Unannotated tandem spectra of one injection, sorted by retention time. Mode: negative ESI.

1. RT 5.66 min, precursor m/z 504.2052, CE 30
460.186 : 999

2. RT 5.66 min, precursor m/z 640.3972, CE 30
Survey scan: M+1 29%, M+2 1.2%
610.401 : 999 / 596.312 : 263

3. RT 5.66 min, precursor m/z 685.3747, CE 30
641.398 : 999 / 587.167 : 820 / 480.061 : 123

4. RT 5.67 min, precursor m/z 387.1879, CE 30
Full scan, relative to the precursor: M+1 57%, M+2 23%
183.108 : 999

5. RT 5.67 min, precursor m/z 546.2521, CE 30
546.218 : 999 / 546.287 : 799 / 546.245 : 300

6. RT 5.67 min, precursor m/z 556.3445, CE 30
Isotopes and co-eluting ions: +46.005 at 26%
556.340 : 999 / 556.297 : 353

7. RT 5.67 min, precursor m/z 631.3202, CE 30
631.318 : 999 / 631.368 : 127

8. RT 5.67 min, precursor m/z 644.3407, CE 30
644.349 : 999 / 644.404 : 266 / 644.298 : 200 / 644.327 : 133 / 644.380 : 67

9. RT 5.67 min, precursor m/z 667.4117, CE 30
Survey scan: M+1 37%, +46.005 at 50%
667.417 : 999 / 667.383 : 255 / 667.342 : 112

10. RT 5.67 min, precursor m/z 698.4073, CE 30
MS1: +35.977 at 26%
698.391 : 999

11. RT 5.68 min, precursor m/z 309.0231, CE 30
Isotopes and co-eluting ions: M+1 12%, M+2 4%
148.006 : 999 / 70.029 : 952 / 116.022 : 680 / 131.043 : 434 / 120.013 : 415

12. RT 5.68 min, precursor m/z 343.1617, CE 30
201.024 : 999 / 59.015 : 902 / 127.086 : 265

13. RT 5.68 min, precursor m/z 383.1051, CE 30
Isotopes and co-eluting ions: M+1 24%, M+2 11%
241.080 : 999 / 130.048 : 489 / 127.033 : 483 / 59.013 : 412 / 220.891 : 319
85.027 : 297 / 141.018 : 127 / 139.042 : 126 / 97.027 : 106 / 57.046 : 81

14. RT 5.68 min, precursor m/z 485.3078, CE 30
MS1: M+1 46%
485.313 : 999 / 228.176 : 457

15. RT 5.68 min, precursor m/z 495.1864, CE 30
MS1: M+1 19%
495.193 : 999 / 465.187 : 233 / 187.082 : 74 / 128.032 : 15

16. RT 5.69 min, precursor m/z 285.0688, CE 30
80.967 : 999 / 74.031 : 796 / 94.981 : 541

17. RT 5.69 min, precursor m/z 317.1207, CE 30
88.039 : 999 / 135.028 : 495

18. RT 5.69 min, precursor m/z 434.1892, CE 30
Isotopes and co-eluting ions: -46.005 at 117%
434.211 : 999

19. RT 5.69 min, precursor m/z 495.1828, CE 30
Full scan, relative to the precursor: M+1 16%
495.184 : 999 / 465.189 : 134 / 351.139 : 129 / 307.137 : 97 / 169.076 : 72
465.173 : 30

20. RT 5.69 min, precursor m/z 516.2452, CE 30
472.300 : 999 / 516.246 : 727 / 486.213 : 181 / 145.100 : 119 / 371.198 : 95
472.201 : 36 / 186.123 : 22

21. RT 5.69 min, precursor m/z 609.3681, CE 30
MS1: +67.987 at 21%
565.341 : 999 / 609.375 : 468 / 176.046 : 41

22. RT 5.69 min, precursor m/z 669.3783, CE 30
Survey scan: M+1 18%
669.373 : 999 / 625.325 : 57 / 258.146 : 24

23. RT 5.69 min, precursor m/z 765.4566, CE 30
765.452 : 999 / 735.460 : 158 / 605.973 : 115

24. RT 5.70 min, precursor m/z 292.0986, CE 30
118.050 : 999 / 131.078 : 405 / 74.025 : 365 / 128.035 : 160

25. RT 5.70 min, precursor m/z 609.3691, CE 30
565.347 : 999

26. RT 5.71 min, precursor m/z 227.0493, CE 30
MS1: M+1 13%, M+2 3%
128.036 : 999 / 109.038 : 582 / 183.003 : 377 / 102.059 : 376 / 46.996 : 319
98.023 : 276 / 97.048 : 275 / 137.009 : 218 / 59.014 : 143 / 121.033 : 102

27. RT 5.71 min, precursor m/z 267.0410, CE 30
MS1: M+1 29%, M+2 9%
98.956 : 999 / 175.047 : 997 / 59.013 : 868 / 82.971 : 229

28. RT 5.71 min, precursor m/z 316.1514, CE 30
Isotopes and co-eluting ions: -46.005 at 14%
281.122 : 999 / 256.243 : 159

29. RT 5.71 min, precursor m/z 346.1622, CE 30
267.098 : 999

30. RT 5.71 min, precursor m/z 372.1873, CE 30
187.109 : 999 / 328.192 : 413 / 372.190 : 176 / 271.174 : 150

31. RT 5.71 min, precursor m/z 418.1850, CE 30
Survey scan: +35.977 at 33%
197.088 : 999

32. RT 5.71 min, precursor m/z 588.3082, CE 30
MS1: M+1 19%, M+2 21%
588.309 : 999 / 89.022 : 71

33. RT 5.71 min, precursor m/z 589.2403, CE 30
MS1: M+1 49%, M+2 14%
589.321 : 999 / 589.242 : 821 / 589.269 : 422 / 589.215 : 155

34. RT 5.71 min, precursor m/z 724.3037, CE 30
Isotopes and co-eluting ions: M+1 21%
706.307 : 999

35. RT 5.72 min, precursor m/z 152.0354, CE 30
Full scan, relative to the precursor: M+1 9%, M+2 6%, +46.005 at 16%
109.017 : 999 / 64.018 : 255

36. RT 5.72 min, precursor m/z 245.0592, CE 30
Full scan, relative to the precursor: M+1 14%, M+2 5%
135.058 : 999 / 46.997 : 631 / 153.064 : 532 / 130.091 : 490 / 109.041 : 320
138.941 : 290 / 179.049 : 246 / 166.981 : 238 / 59.016 : 189 / 56.996 : 93
179.041 : 82 / 109.075 : 64 / 100.018 : 61

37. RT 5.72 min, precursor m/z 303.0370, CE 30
225.005 : 999 / 131.042 : 610 / 74.024 : 229 / 59.013 : 102

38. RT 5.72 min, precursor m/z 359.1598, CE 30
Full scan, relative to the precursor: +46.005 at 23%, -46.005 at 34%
59.016 : 999

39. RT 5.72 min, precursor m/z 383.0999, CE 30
241.085 : 999 / 95.013 : 836 / 59.012 : 494 / 241.076 : 333 / 182.066 : 290

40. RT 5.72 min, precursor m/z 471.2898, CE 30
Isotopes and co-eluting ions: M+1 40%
471.296 : 999 / 172.107 : 254 / 118.049 : 184 / 130.062 : 110

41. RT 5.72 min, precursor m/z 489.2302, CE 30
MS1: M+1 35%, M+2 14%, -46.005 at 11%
445.200 : 999 / 471.229 : 86

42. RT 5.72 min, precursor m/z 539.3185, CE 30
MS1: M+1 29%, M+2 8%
539.316 : 999 / 539.348 : 222 / 539.260 : 74

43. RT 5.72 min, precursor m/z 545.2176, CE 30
545.224 : 999 / 545.287 : 823 / 545.202 : 235

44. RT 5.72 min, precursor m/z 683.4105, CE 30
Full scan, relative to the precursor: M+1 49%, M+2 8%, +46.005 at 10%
683.407 : 999 / 683.377 : 121

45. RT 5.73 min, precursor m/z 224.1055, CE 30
154.059 : 999 / 60.016 : 312 / 62.997 : 160

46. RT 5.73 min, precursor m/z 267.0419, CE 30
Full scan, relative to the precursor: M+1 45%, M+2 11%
182.915 : 999 / 175.044 : 977

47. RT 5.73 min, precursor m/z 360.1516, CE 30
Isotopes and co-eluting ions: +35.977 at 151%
122.970 : 999 / 229.123 : 682

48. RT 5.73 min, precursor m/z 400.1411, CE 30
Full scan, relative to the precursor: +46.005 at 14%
370.120 : 999 / 223.149 : 259

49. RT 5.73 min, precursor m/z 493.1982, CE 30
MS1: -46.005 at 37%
59.014 : 999

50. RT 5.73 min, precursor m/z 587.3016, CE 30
89.021 : 999

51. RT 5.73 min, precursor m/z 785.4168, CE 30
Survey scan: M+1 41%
785.421 : 999 / 785.397 : 154 / 785.446 : 154

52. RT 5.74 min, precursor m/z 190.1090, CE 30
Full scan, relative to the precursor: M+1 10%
59.015 : 999

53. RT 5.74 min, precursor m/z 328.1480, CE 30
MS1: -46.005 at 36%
118.049 : 999 / 59.014 : 883 / 118.056 : 749 / 187.110 : 629 / 209.093 : 332

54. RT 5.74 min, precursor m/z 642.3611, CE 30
624.358 : 999

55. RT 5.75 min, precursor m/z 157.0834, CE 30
59.013 : 999 / 93.044 : 426 / 95.063 : 229 / 72.959 : 45 / 43.021 : 34
61.019 : 24 / 40.019 : 23

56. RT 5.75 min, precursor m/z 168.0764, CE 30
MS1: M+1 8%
149.975 : 999

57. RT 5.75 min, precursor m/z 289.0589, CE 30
174.006 : 999 / 152.037 : 934 / 245.061 : 474

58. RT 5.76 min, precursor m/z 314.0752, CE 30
157.060 : 999 / 95.061 : 229 / 74.022 : 202 / 118.047 : 153 / 116.954 : 152
100.973 : 141 / 182.916 : 127 / 59.013 : 72

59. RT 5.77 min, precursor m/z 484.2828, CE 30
60.994 : 999 / 440.257 : 839 / 160.101 : 303 / 101.026 : 161

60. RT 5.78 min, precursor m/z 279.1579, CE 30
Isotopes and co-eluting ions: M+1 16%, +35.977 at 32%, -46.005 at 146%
74.024 : 999 / 118.051 : 959 / 87.012 : 49

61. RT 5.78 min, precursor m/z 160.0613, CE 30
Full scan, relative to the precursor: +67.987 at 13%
88.041 : 999

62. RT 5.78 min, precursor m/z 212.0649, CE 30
111.016 : 999 / 88.038 : 445 / 42.001 : 307

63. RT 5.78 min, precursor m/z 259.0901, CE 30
130.087 : 999 / 61.991 : 379 / 128.033 : 330 / 74.027 : 296 / 172.959 : 181
118.052 : 149 / 128.041 : 117 / 146.094 : 83 / 179.124 : 46

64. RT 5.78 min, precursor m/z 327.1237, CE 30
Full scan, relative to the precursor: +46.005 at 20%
130.053 : 999 / 168.077 : 454 / 125.073 : 261 / 124.093 : 260 / 93.042 : 113

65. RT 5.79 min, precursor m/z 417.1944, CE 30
59.014 : 999

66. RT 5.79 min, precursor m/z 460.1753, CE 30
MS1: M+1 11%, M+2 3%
118.052 : 999 / 128.034 : 387 / 145.061 : 360 / 154.055 : 319 / 314.114 : 303
89.021 : 202 / 242.024 : 133 / 179.057 : 57

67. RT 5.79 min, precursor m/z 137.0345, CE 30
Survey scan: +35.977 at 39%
76.970 : 999

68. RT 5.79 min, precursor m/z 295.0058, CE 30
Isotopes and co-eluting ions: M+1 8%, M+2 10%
114.018 : 999 / 102.001 : 346 / 70.031 : 270 / 120.013 : 198 / 148.005 : 145
64.952 : 129 / 42.000 : 48 / 59.015 : 38 / 43.020 : 27 / 86.027 : 15

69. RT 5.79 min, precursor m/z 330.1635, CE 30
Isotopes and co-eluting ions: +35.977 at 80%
130.084 : 999

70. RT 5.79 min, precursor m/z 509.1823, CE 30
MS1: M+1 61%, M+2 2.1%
149.070 : 999 / 243.094 : 851 / 265.077 : 381

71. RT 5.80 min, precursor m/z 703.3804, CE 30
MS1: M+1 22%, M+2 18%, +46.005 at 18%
703.386 : 999 / 673.385 : 191

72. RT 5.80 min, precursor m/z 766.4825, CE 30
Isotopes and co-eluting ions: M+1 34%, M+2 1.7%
766.482 : 999 / 766.396 : 354 / 766.427 : 145

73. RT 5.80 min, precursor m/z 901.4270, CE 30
901.432 : 999 / 766.491 : 43

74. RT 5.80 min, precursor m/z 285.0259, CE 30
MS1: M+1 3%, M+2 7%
225.011 : 999 / 61.988 : 140

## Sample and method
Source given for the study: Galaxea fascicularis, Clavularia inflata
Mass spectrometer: ABI Sciex 6600 TripleTOF
Sample: treatment: heat stress (33 °C); time: 72 h; method: HILIC, negative mode; material: whole coral holobiont; chromatography: HILIC; ACQUITY UPLC BEH Amide (100 x 2.1mm,1.7um)
Dataset: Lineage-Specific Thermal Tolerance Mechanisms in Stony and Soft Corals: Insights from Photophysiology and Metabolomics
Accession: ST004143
